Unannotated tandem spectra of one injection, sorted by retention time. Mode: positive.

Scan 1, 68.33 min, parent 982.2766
147.066 | 24.1 / 149.045 | 97.6 / 221.085 | 100.0 / 225.043 | 60.8 / 239.094 | 38.2 / 281.051 | 94.7 / 282.051 | 30.6 / 283.048 | 24.0 / 285.009 | 34.4 / 299.061 | 72.2 / 300.063 | 20.6 / 301.059 | 21.7 / 341.018 | 74.9 / 342.018 | 29.4 / 343.017 | 31.4 / 355.070 | 77.8 / 356.070 | 30.0 / 357.067 | 32.1 / 359.028 | 60.8 / 360.028 | 24.8 / 361.026 | 27.9 / 415.037 | 30.0

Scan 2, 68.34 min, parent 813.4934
184.078 | 51.4 / 291.237 | 3.6 / 340.017 | 6.8 / 342.028 | 8.5 / 343.143 | 6.9 / 474.569 | 3.6 / 475.469 | 4.3 / 628.739 | 4.5 / 659.897 | 2.9 / 673.963 | 2.6 / 713.961 | 2.5 / 725.917 | 3.9 / 753.458 | 5.2 / 754.722 | 5.3 / 766.492 | 2.8 / 767.887 | 5.6 / 770.887 | 2.8 / 777.149 | 4.0 / 777.985 | 6.8 / 794.895 | 39.2 / 795.913 | 100.0 / 796.860 | 16.8

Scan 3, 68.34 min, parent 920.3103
147.066 | 14.8 / 149.045 | 59.8 / 167.055 | 7.5 / 184.073 | 6.7 / 207.032 | 23.7 / 209.012 | 7.7 / 221.084 | 100.0 / 225.043 | 86.5 / 227.022 | 2.3 / 239.095 | 33.1 / 265.021 | 1.7 / 266.999 | 4.1 / 281.051 | 43.2 / 283.030 | 2.4 / 285.009 | 6.4 / 295.103 | 5.5 / 299.062 | 35.3 / 341.018 | 3.0 / 355.070 | 7.1 / 359.029 | 3.4 / 550.592 | 1.8

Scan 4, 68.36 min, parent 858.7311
184.006 | 100.0 / 602.581 | 1.3 / 620.578 | 3.6 / 673.672 | 2.0 / 675.784 | 1.5 / 717.682 | 34.7 / 798.758 | 1.9 / 800.778 | 1.1 / 822.879 | 1.5 / 839.824 | 2.9 / 840.848 | 11.3 / 841.871 | 1.2

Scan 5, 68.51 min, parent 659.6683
281.253 | 8.7 / 295.207 | 6.6 / 323.201 | 7.7 / 337.313 | 7.3 / 351.314 | 9.1 / 365.315 | 7.7 / 379.449 | 8.0 / 393.372 | 8.9 / 407.404 | 8.8 / 421.434 | 7.0 / 435.384 | 8.2 / 449.439 | 7.1 / 477.464 | 8.0 / 491.432 | 8.3 / 505.501 | 7.2 / 519.479 | 7.4 / 533.524 | 7.2 / 575.604 | 7.0 / 603.534 | 7.6 / 613.794 | 6.8 / 623.705 | 9.8 / 641.654 | 100.0

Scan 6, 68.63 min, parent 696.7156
323.379 | 7.8 / 356.425 | 5.1 / 368.393 | 8.8 / 394.487 | 30.2 / 408.474 | 8.7 / 410.416 | 5.1 / 422.254 | 5.8 / 440.436 | 72.1 / 441.344 | 8.4 / 454.481 | 6.4 / 595.720 | 7.2 / 608.745 | 5.0 / 633.745 | 13.5 / 640.571 | 5.1 / 641.558 | 9.7 / 643.737 | 7.8 / 660.662 | 6.8 / 661.758 | 17.6 / 662.843 | 5.8 / 677.731 | 5.1 / 678.755 | 100.0 / 679.701 | 40.0

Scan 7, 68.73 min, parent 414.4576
358.405 | 100.0 / 359.014 | 2.7

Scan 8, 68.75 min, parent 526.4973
507.570 | 0.6 / 526.498 | 100.0

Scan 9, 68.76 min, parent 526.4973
526.001 | 32.5 / 526.661 | 100.0

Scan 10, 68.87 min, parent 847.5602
184.117 | 2.6 / 321.963 | 15.4 / 333.395 | 1.3 / 361.366 | 1.3 / 375.397 | 1.4 / 389.421 | 1.4 / 391.458 | 1.1 / 403.380 | 1.4 / 417.429 | 1.4 / 473.483 | 64.7 / 491.482 | 100.0 / 590.651 | 1.1 / 591.607 | 1.5 / 592.558 | 1.1 / 661.654 | 1.1 / 662.706 | 10.0 / 786.903 | 1.4 / 787.877 | 1.7 / 810.828 | 1.1 / 828.878 | 6.3 / 829.873 | 9.1 / 830.526 | 11.4

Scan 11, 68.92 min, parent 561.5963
123.074 | 11.2 / 137.127 | 9.5 / 151.150 | 11.1 / 165.147 | 12.7 / 281.307 | 7.6 / 295.289 | 9.7 / 306.331 | 14.4 / 309.330 | 11.4 / 323.366 | 9.7 / 337.382 | 12.5 / 339.408 | 10.2 / 351.377 | 12.6 / 365.396 | 13.1 / 393.431 | 14.9 / 407.408 | 15.6 / 421.425 | 17.2 / 435.457 | 13.7 / 449.406 | 14.0 / 463.526 | 14.7 / 491.504 | 11.3 / 505.559 | 15.5 / 543.596 | 100.0

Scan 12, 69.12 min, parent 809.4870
184.058 | 11.7 / 340.008 | 19.6 / 417.433 | 49.4 / 435.419 | 100.0 / 457.457 | 6.0 / 483.350 | 3.4 / 513.360 | 9.0 / 539.317 | 13.8 / 552.580 | 3.9 / 735.708 | 10.8 / 748.948 | 2.8 / 749.790 | 8.8 / 750.672 | 4.9 / 751.788 | 6.8 / 752.709 | 5.5 / 753.777 | 9.7 / 773.780 | 6.3 / 774.762 | 5.5 / 781.818 | 8.9 / 790.859 | 21.6 / 791.793 | 82.2 / 792.608 | 19.4

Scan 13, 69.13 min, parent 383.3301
95.078 | 7.6 / 131.169 | 5.6 / 145.080 | 8.2 / 151.138 | 7.6 / 157.183 | 10.9 / 175.179 | 9.0 / 183.199 | 6.0 / 189.135 | 5.2 / 213.267 | 5.5 / 215.066 | 7.5 / 229.292 | 9.2 / 243.154 | 8.5 / 247.246 | 21.0 / 253.223 | 7.5 / 271.257 | 6.0 / 283.296 | 6.6 / 323.325 | 12.2 / 327.116 | 28.1 / 328.087 | 8.1 / 341.363 | 9.2 / 365.334 | 100.0 / 366.407 | 22.2

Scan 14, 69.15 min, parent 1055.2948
147.066 | 18.8 / 149.045 | 83.1 / 221.084 | 100.0 / 222.085 | 20.8 / 225.043 | 58.0 / 239.095 | 32.4 / 267.000 | 18.0 / 281.051 | 81.1 / 282.052 | 18.6 / 283.048 | 18.4 / 285.009 | 30.7 / 299.062 | 62.4 / 300.062 | 19.3 / 341.018 | 48.6 / 342.018 | 19.6 / 343.016 | 22.0 / 355.070 | 78.2 / 356.071 | 42.2 / 357.068 | 34.9 / 359.029 | 48.9 / 415.038 | 31.2 / 416.039 | 18.6

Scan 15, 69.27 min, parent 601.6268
137.097 | 5.3 / 139.082 | 3.1 / 149.129 | 4.4 / 163.130 | 6.5 / 177.190 | 7.1 / 191.186 | 4.1 / 205.193 | 6.7 / 263.212 | 4.1 / 265.316 | 6.1 / 307.319 | 3.6 / 319.275 | 4.2 / 321.364 | 4.9 / 349.353 | 3.3 / 363.390 | 3.4 / 433.497 | 4.3 / 517.501 | 4.6 / 527.654 | 5.1 / 531.655 | 3.0 / 543.644 | 6.4 / 545.582 | 4.0 / 583.646 | 100.0 / 584.613 | 17.2

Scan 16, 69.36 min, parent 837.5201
251.214 | 1.0 / 333.235 | 1.1 / 340.018 | 14.8 / 349.367 | 1.1 / 445.496 | 61.7 / 462.692 | 4.0 / 463.548 | 100.0 / 780.883 | 3.2 / 781.855 | 2.7 / 819.141 | 1.6 / 820.342 | 15.1 / 821.228 | 1.0

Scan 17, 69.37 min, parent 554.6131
296.331 | 22.8 / 297.335 | 31.7 / 298.338 | 4.0 / 300.326 | 2.9 / 301.329 | 3.6 / 535.601 | 17.8 / 536.605 | 5.1 / 554.615 | 100.0

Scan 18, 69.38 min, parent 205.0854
109.101 | 71.3 / 149.132 | 100.0 / 199.038 | 66.8 / 202.068 | 63.2

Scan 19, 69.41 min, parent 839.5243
340.080 | 14.2 / 341.121 | 6.6 / 342.076 | 14.6 / 347.369 | 2.2 / 363.439 | 2.1 / 445.508 | 57.2 / 446.508 | 32.6 / 463.480 | 83.5 / 464.514 | 59.6 / 465.510 | 100.0 / 629.706 | 2.5 / 654.761 | 6.5 / 761.713 | 2.2 / 762.671 | 16.0 / 782.797 | 4.1 / 792.630 | 24.2 / 793.310 | 1.9 / 793.988 | 2.2 / 810.130 | 1.9 / 820.967 | 8.6 / 821.947 | 23.5 / 822.661 | 25.9

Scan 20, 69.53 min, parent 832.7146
184.039 | 100.0 / 561.583 | 1.1 / 594.499 | 2.0 / 706.545 | 1.3 / 776.757 | 1.5 / 796.949 | 1.5 / 797.895 | 2.6 / 813.914 | 2.3 / 814.851 | 10.3 / 815.805 | 6.4

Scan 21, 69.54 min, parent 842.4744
285.300 | 3.2 / 287.188 | 4.6 / 392.358 | 3.1 / 495.459 | 9.4 / 515.384 | 6.6 / 521.458 | 67.6 / 523.515 | 3.3 / 543.466 | 14.1 / 547.520 | 2.8 / 549.494 | 27.2 / 569.507 | 16.6 / 571.495 | 21.0 / 573.576 | 5.1 / 575.487 | 7.2 / 577.575 | 44.6 / 597.516 | 26.6 / 625.605 | 5.2 / 657.614 | 9.1 / 807.645 | 9.7 / 823.922 | 10.9 / 825.074 | 14.9 / 825.768 | 100.0

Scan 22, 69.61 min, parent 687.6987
337.324 | 6.3 / 365.353 | 6.5 / 379.359 | 6.7 / 393.339 | 8.1 / 407.353 | 8.5 / 421.354 | 8.1 / 435.402 | 9.9 / 449.406 | 9.2 / 463.441 | 10.6 / 477.455 | 9.5 / 491.437 | 8.8 / 505.485 | 10.3 / 519.483 | 10.8 / 533.549 | 7.6 / 547.505 | 9.7 / 561.565 | 9.3 / 575.606 | 6.7 / 589.577 | 7.2 / 603.570 | 9.2 / 617.638 | 6.6 / 651.703 | 11.8 / 669.706 | 100.0

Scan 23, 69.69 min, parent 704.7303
184.036 | 3.9 / 364.391 | 1.6 / 392.287 | 1.8 / 436.461 | 1.6 / 562.703 | 2.0 / 579.406 | 1.6 / 628.716 | 1.5 / 630.831 | 2.7 / 644.820 | 3.6 / 645.827 | 1.5 / 646.789 | 3.7 / 648.814 | 2.5 / 658.854 | 2.4 / 660.794 | 1.7 / 662.710 | 3.2 / 668.858 | 12.0 / 669.813 | 4.2 / 672.825 | 3.3 / 674.782 | 3.4 / 676.844 | 2.9 / 686.745 | 100.0 / 687.723 | 62.4

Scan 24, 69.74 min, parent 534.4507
296.399 | 100.0 / 490.571 | 49.4

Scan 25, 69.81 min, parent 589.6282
137.036 | 7.8 / 151.176 | 13.6 / 165.149 | 5.8 / 179.198 | 5.9 / 193.217 | 10.8 / 309.387 | 6.8 / 323.376 | 7.3 / 337.368 | 7.8 / 349.347 | 8.1 / 351.373 | 7.3 / 379.417 | 9.9 / 393.418 | 10.9 / 407.420 | 8.8 / 421.483 | 11.7 / 435.464 | 12.3 / 449.442 | 8.1 / 463.477 | 11.1 / 491.521 | 8.2 / 505.593 | 10.9 / 519.580 | 9.2 / 533.595 | 5.9 / 571.622 | 100.0

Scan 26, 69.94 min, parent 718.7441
184.088 | 1.3 / 575.710 | 1.1 / 577.468 | 2.7 / 658.682 | 2.0 / 660.776 | 1.1 / 662.809 | 3.7 / 665.801 | 1.3 / 672.786 | 1.4 / 682.762 | 3.4 / 683.719 | 8.3 / 686.719 | 1.3 / 690.757 | 1.1 / 699.906 | 2.1 / 700.773 | 20.9 / 701.721 | 100.0 / 702.630 | 1.0

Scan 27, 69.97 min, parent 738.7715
191.140 | 6.3 / 234.219 | 6.6 / 378.319 | 11.5 / 439.394 | 10.7 / 465.416 | 5.3 / 467.417 | 13.2 / 521.542 | 7.4 / 631.728 | 7.6 / 655.549 | 10.2 / 673.859 | 9.3 / 674.688 | 5.4 / 675.753 | 21.8 / 680.782 | 16.7 / 682.613 | 24.0 / 683.568 | 18.3 / 685.774 | 17.8 / 687.788 | 7.5 / 702.639 | 6.5 / 703.716 | 39.7 / 719.759 | 7.5 / 720.763 | 100.0 / 721.686 | 52.6

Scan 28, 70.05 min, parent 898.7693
437.391 | 6.5 / 439.393 | 6.9 / 465.378 | 16.5 / 467.414 | 27.7 / 483.372 | 6.2 / 495.454 | 3.8 / 523.503 | 7.0 / 549.531 | 3.6 / 551.541 | 44.3 / 579.552 | 6.1 / 599.559 | 12.4 / 600.576 | 33.0 / 601.557 | 34.1 / 627.628 | 3.1 / 711.674 | 9.0 / 721.677 | 6.8 / 722.691 | 17.2 / 756.739 | 3.2 / 863.842 | 5.7 / 864.808 | 4.0 / 881.102 | 21.0 / 881.833 | 100.0

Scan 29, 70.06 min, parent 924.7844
439.415 | 20.7 / 465.434 | 8.1 / 467.418 | 100.0 / 483.442 | 9.6 / 491.427 | 30.7 / 493.438 | 32.0 / 495.376 | 8.4 / 509.409 | 65.8 / 537.437 | 8.8 / 575.572 | 15.3 / 577.566 | 63.2 / 593.569 | 46.5 / 605.588 | 13.7 / 653.640 | 12.0 / 737.630 | 43.3 / 747.708 | 21.2 / 748.714 | 64.0 / 765.764 | 24.1 / 766.721 | 13.0 / 776.752 | 8.3 / 782.674 | 11.5 / 890.692 | 16.4

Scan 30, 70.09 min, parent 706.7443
184.084 | 2.9 / 306.366 | 1.6 / 324.366 | 3.6 / 349.400 | 1.5 / 364.409 | 3.0 / 366.426 | 1.6 / 382.413 | 6.9 / 392.405 | 1.5 / 436.458 | 3.0 / 613.830 | 2.0 / 622.764 | 5.4 / 632.782 | 2.9 / 646.821 | 1.6 / 648.787 | 1.4 / 653.858 | 13.8 / 660.760 | 2.4 / 670.971 | 8.8 / 671.799 | 100.0 / 672.791 | 3.9 / 688.018 | 2.1 / 688.851 | 28.0 / 689.785 | 35.1

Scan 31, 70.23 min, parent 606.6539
282.346 | 5.5 / 294.332 | 9.8 / 296.333 | 7.7 / 300.337 | 74.2 / 338.421 | 7.9 / 352.388 | 11.9 / 356.425 | 84.2 / 587.666 | 10.9 / 588.704 | 100.0 / 589.681 | 35.4

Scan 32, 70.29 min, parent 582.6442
563.777 | 100.0 / 564.773 | 9.0

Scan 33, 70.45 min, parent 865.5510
305.355 | 1.2 / 319.348 | 1.4 / 340.007 | 13.3 / 347.407 | 1.5 / 389.365 | 1.5 / 403.484 | 1.1 / 473.499 | 65.6 / 474.162 | 1.1 / 489.795 | 1.3 / 491.496 | 100.0 / 492.150 | 2.4 / 508.568 | 1.5 / 846.856 | 4.0 / 847.906 | 6.1 / 848.624 | 9.0

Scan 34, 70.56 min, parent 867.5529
339.882 | 11.6 / 341.134 | 13.2 / 342.066 | 8.1 / 403.995 | 4.6 / 405.664 | 4.3 / 473.460 | 74.8 / 474.548 | 30.3 / 475.505 | 63.3 / 490.351 | 4.5 / 491.509 | 79.2 / 492.565 | 59.9 / 493.543 | 100.0 / 615.628 | 6.0 / 627.819 | 5.7 / 756.000 | 5.0 / 807.840 | 8.3 / 809.776 | 10.7 / 831.983 | 4.9 / 832.966 | 4.9 / 849.142 | 23.5 / 849.968 | 60.2 / 850.794 | 21.2

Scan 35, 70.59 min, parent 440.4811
286.324 | 2.3 / 300.350 | 100.0 / 328.382 | 65.2 / 338.408 | 6.5 / 370.401 | 2.6 / 384.442 | 4.8

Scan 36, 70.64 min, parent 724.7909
361.428 | 1.4 / 364.293 | 6.3 / 367.433 | 1.0 / 479.469 | 1.1 / 669.628 | 4.2 / 671.884 | 2.1 / 675.763 | 2.0 / 688.790 | 11.7 / 689.786 | 19.6 / 705.355 | 1.4 / 706.840 | 100.0 / 707.842 | 8.1

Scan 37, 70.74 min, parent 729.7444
393.325 | 6.4 / 407.333 | 6.1 / 421.358 | 7.6 / 435.499 | 6.7 / 449.441 | 6.6 / 463.426 | 6.4 / 477.466 | 8.1 / 491.427 | 7.5 / 505.506 | 7.7 / 519.548 | 8.5 / 533.493 | 8.6 / 547.503 | 6.6 / 561.586 | 8.0 / 575.590 | 6.5 / 589.568 | 7.5 / 603.593 | 9.1 / 631.768 | 6.3 / 645.670 | 8.6 / 671.707 | 5.3 / 673.694 | 5.4 / 693.733 | 10.9 / 711.735 | 100.0

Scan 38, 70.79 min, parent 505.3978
109.133 | 7.7 / 111.146 | 7.0 / 123.164 | 11.5 / 165.174 | 4.4 / 253.245 | 7.5 / 263.301 | 3.3 / 277.254 | 5.1 / 281.318 | 4.5 / 323.278 | 4.0 / 337.347 | 6.0 / 351.424 | 5.9 / 363.339 | 2.7 / 392.463 | 2.9 / 403.455 | 3.9 / 431.484 | 2.9 / 435.482 | 6.5 / 445.320 | 4.9 / 447.475 | 3.8 / 449.478 | 7.4 / 487.483 | 100.0 / 488.457 | 8.8 / 496.950 | 8.5

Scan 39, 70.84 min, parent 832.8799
184.016 | 100.0 / 533.597 | 6.4 / 535.446 | 8.9 / 547.579 | 7.6 / 559.596 | 2.7 / 561.484 | 13.3 / 562.980 | 3.8 / 563.639 | 8.7 / 565.640 | 3.5 / 575.529 | 5.8 / 576.654 | 4.3 / 577.622 | 4.4 / 647.722 | 2.7 / 769.926 | 3.6 / 772.955 | 2.9 / 774.914 | 2.9 / 776.731 | 4.1 / 785.925 | 4.2 / 796.799 | 3.6 / 797.909 | 6.3 / 814.910 | 48.8 / 815.842 | 53.9

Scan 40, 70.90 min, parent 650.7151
125.121 | 1.9 / 139.155 | 2.1 / 141.173 | 1.7 / 155.117 | 1.7 / 167.165 | 1.4 / 195.184 | 1.4 / 197.250 | 1.4 / 286.319 | 1.3 / 295.280 | 4.7 / 300.303 | 7.5 / 310.343 | 12.8 / 323.343 | 5.8 / 328.299 | 2.8 / 356.383 | 7.8 / 368.348 | 7.0 / 370.432 | 3.6 / 398.378 | 3.9 / 620.779 | 1.5 / 631.721 | 2.6 / 632.803 | 21.1 / 633.683 | 89.0 / 650.711 | 100.0

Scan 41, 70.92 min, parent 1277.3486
265.004 | 5.3 / 267.044 | 7.6 / 280.986 | 40.3 / 282.042 | 12.6 / 299.042 | 6.4 / 325.080 | 12.8 / 325.964 | 7.3 / 327.006 | 8.0 / 341.022 | 34.3 / 341.979 | 10.2 / 355.005 | 100.0 / 356.046 | 47.2 / 359.001 | 5.7 / 369.201 | 7.2 / 415.067 | 9.1 / 429.032 | 87.0 / 430.049 | 45.7 / 503.077 | 44.6 / 504.127 | 31.1 / 577.147 | 5.2 / 1259.253 | 8.6 / 1260.055 | 11.4

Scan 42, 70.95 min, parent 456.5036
153.931 | 1.2 / 155.904 | 1.2 / 212.094 | 1.2 / 233.912 | 1.3 / 280.946 | 1.5 / 291.186 | 1.3 / 300.326 | 24.2 / 301.329 | 100.0 / 302.333 | 92.6 / 312.353 | 3.1 / 340.384 | 4.5 / 368.411 | 1.8 / 410.465 | 1.7 / 420.042 | 1.3 / 453.463 | 1.3

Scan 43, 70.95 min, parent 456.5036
300.440 | 30.7 / 301.395 | 100.0 / 302.365 | 96.5

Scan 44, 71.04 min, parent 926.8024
467.456 | 12.6 / 483.427 | 5.6 / 495.525 | 8.1 / 551.597 | 6.2 / 576.623 | 12.7 / 577.619 | 11.4 / 579.645 | 32.5 / 601.631 | 5.9 / 602.657 | 10.7 / 603.648 | 10.2 / 625.683 | 6.9 / 626.661 | 19.3 / 627.644 | 21.3 / 628.654 | 8.4 / 629.636 | 8.2 / 654.703 | 8.9 / 655.675 | 13.3 / 739.787 | 9.8 / 891.945 | 8.9 / 908.406 | 8.4 / 909.238 | 40.0 / 909.960 | 100.0

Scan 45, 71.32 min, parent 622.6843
267.308 | 8.1 / 282.327 | 16.7 / 296.352 | 8.5 / 298.339 | 19.3 / 300.368 | 67.2 / 323.387 | 9.2 / 328.381 | 9.3 / 356.429 | 100.0 / 384.343 | 6.6 / 426.470 | 45.7 / 468.788 | 2.6 / 534.674 | 3.0 / 552.663 | 13.9 / 562.745 | 4.1 / 576.764 | 4.1 / 577.732 | 3.8 / 578.773 | 3.3 / 590.771 | 5.0 / 592.773 | 8.7 / 603.812 | 5.1 / 604.798 | 59.0 / 605.752 | 49.1

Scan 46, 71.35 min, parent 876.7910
547.550 | 1.3 / 548.525 | 3.3 / 549.540 | 3.9 / 550.565 | 2.3 / 551.538 | 2.2 / 574.772 | 1.0 / 575.639 | 26.8 / 576.611 | 92.8 / 577.542 | 100.0 / 578.525 | 11.3 / 579.537 | 11.0 / 601.652 | 2.7 / 602.622 | 11.9 / 603.649 | 25.4 / 604.647 | 49.6 / 605.578 | 51.7 / 606.227 | 1.6 / 630.670 | 1.8 / 631.600 | 1.9 / 841.875 | 4.5 / 859.106 | 6.9 / 859.886 | 54.1

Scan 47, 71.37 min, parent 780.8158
392.373 | 24.5 / 509.617 | 18.3 / 535.481 | 11.0 / 545.696 | 23.6 / 639.690 | 15.7 / 673.713 | 12.1 / 689.808 | 12.1 / 692.850 | 24.7 / 697.872 | 38.6 / 709.969 | 12.8 / 711.891 | 13.9 / 713.978 | 11.4 / 715.798 | 44.4 / 717.879 | 17.2 / 724.772 | 15.3 / 727.886 | 25.7 / 729.911 | 14.3 / 731.863 | 14.3 / 745.812 | 70.1 / 761.999 | 24.3 / 762.835 | 100.0 / 763.731 | 48.4

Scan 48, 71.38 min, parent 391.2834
71.082 | 15.9 / 113.121 | 28.2 / 149.010 | 100.0 / 167.117 | 19.6 / 195.139 | 1.2 / 261.102 | 14.6 / 277.743 | 2.3 / 279.189 | 95.6 / 317.385 | 1.3 / 333.351 | 1.1 / 335.225 | 1.0 / 373.408 | 5.9 / 374.148 | 1.5

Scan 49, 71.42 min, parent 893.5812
305.208 | 1.6 / 307.352 | 1.7 / 339.926 | 9.4 / 375.443 | 2.5 / 445.463 | 2.1 / 457.297 | 2.1 / 483.378 | 1.9 / 501.523 | 71.3 / 513.401 | 2.1 / 519.499 | 100.0 / 539.356 | 3.4 / 580.742 | 3.9 / 636.667 | 2.4 / 819.736 | 4.5 / 836.791 | 3.0 / 837.743 | 5.0 / 857.818 | 2.1 / 858.844 | 1.7 / 865.956 | 2.9 / 874.860 | 11.1 / 875.846 | 34.5 / 876.578 | 8.3

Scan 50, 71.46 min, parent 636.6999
282.343 | 9.9 / 296.345 | 16.1 / 300.358 | 100.0 / 324.385 | 4.9 / 338.404 | 11.5 / 356.414 | 89.8 / 575.751 | 13.0 / 590.677 | 5.4 / 604.708 | 19.0 / 618.759 | 84.7 / 619.736 | 18.8

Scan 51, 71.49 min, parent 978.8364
604.598 | 3.0 / 605.564 | 2.8 / 608.688 | 6.3 / 609.706 | 8.1 / 627.542 | 4.8 / 628.593 | 9.6 / 629.581 | 11.9 / 630.569 | 9.2 / 631.590 | 10.3 / 651.630 | 2.8 / 652.579 | 5.0 / 653.597 | 8.1 / 654.577 | 6.6 / 655.569 | 8.2 / 656.600 | 2.8 / 677.620 | 3.4 / 678.591 | 11.9 / 679.603 | 14.9 / 705.648 | 3.2 / 943.840 | 6.8 / 961.224 | 6.8 / 961.887 | 100.0

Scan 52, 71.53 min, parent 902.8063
339.331 | 1.2 / 575.619 | 1.7 / 576.596 | 3.5 / 577.602 | 4.1 / 578.625 | 3.1 / 579.605 | 2.9 / 600.964 | 2.6 / 601.666 | 22.8 / 602.631 | 83.0 / 603.612 | 100.0 / 604.608 | 37.8 / 605.587 | 39.7 / 606.421 | 1.3 / 628.637 | 2.8 / 629.650 | 4.6 / 630.622 | 3.4 / 631.636 | 4.3 / 866.928 | 1.6 / 867.949 | 12.2 / 884.384 | 1.4 / 885.162 | 13.5 / 885.927 | 84.4

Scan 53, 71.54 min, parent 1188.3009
562.739 | 1.4 / 580.769 | 90.4 / 581.614 | 22.6 / 590.779 | 1.0 / 594.760 | 1.3 / 608.796 | 100.0 / 609.618 | 25.6

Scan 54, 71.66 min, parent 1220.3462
592.728 | 1.5 / 608.940 | 20.4 / 609.989 | 98.2 / 610.766 | 100.0 / 611.592 | 81.4 / 612.586 | 20.7

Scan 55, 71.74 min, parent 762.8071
184.144 | 10.4 / 255.202 | 3.8 / 269.222 | 4.4 / 283.274 | 6.4 / 297.189 | 4.2 / 311.315 | 7.3 / 325.273 | 6.9 / 339.331 | 5.7 / 353.341 | 4.3 / 367.453 | 5.3 / 381.415 | 5.6 / 437.462 | 4.8 / 507.605 | 3.7 / 535.580 | 3.6 / 577.617 | 6.4 / 619.665 | 3.4 / 689.896 | 3.4 / 709.895 | 6.0 / 727.857 | 43.2 / 744.021 | 6.0 / 744.967 | 37.6 / 745.806 | 100.0

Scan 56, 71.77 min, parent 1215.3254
580.679 | 1.8 / 604.876 | 3.3 / 606.786 | 82.1 / 607.818 | 100.0 / 608.799 | 92.7 / 609.765 | 67.3 / 610.752 | 1.1 / 611.636 | 5.2 / 638.558 | 5.9 / 646.960 | 2.0 / 648.641 | 2.5 / 749.689 | 1.3 / 801.716 | 3.9 / 960.974 | 1.8 / 966.342 | 1.3 / 982.028 | 1.3 / 1139.064 | 2.1 / 1149.642 | 2.6 / 1155.253 | 2.9 / 1197.400 | 9.6 / 1215.308 | 63.9

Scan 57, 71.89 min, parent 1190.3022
563.723 | 1.1 / 580.772 | 49.7 / 581.724 | 96.8 / 582.666 | 45.9 / 583.388 | 1.2 / 591.795 | 1.2 / 608.852 | 55.3 / 609.763 | 100.0 / 610.684 | 59.3

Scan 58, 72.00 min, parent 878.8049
549.593 | 1.1 / 550.584 | 3.5 / 551.575 | 3.2 / 576.691 | 2.5 / 577.661 | 30.8 / 578.603 | 94.5 / 579.530 | 100.0 / 580.492 | 1.3 / 603.631 | 8.7 / 604.618 | 32.5 / 605.577 | 39.9 / 606.565 | 3.2 / 607.584 | 4.4 / 632.621 | 1.6 / 633.644 | 2.5 / 843.870 | 1.3 / 861.068 | 3.3 / 861.886 | 25.0

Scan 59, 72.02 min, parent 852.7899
523.525 | 1.7 / 524.552 | 3.9 / 525.542 | 3.3 / 549.718 | 2.5 / 550.628 | 7.7 / 551.637 | 25.1 / 552.603 | 58.5 / 553.530 | 59.1 / 577.730 | 23.3 / 578.658 | 81.5 / 579.538 | 100.0 / 580.523 | 3.4 / 581.567 | 3.5 / 605.581 | 1.5 / 606.634 | 7.0 / 607.614 | 9.5 / 835.145 | 1.5 / 835.868 | 14.3

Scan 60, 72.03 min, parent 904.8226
575.554 | 1.0 / 576.493 | 2.7 / 577.523 | 2.9 / 578.530 | 2.0 / 579.547 | 1.4 / 603.638 | 32.1 / 604.608 | 100.0 / 605.505 | 99.8 / 606.465 | 1.1 / 630.589 | 1.3 / 631.601 | 2.3 / 632.603 | 3.4 / 633.594 | 3.6 / 869.827 | 1.7 / 886.781 | 5.5 / 887.832 | 31.0

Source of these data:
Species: Homo sapiens
MS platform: LTQ Orbitrap Velos
Sample: material: primary human microvascular endothelial cells; extract: MPLEx chloroform phase (lipids); method: lipidomics, positive mode, HSS T3 column, LTQ Orbitrap Velos; time: 24 h; treatment: icMERS-CoV infection
Title: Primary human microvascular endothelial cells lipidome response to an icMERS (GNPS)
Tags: omics, lipidomics, MERS-CoV
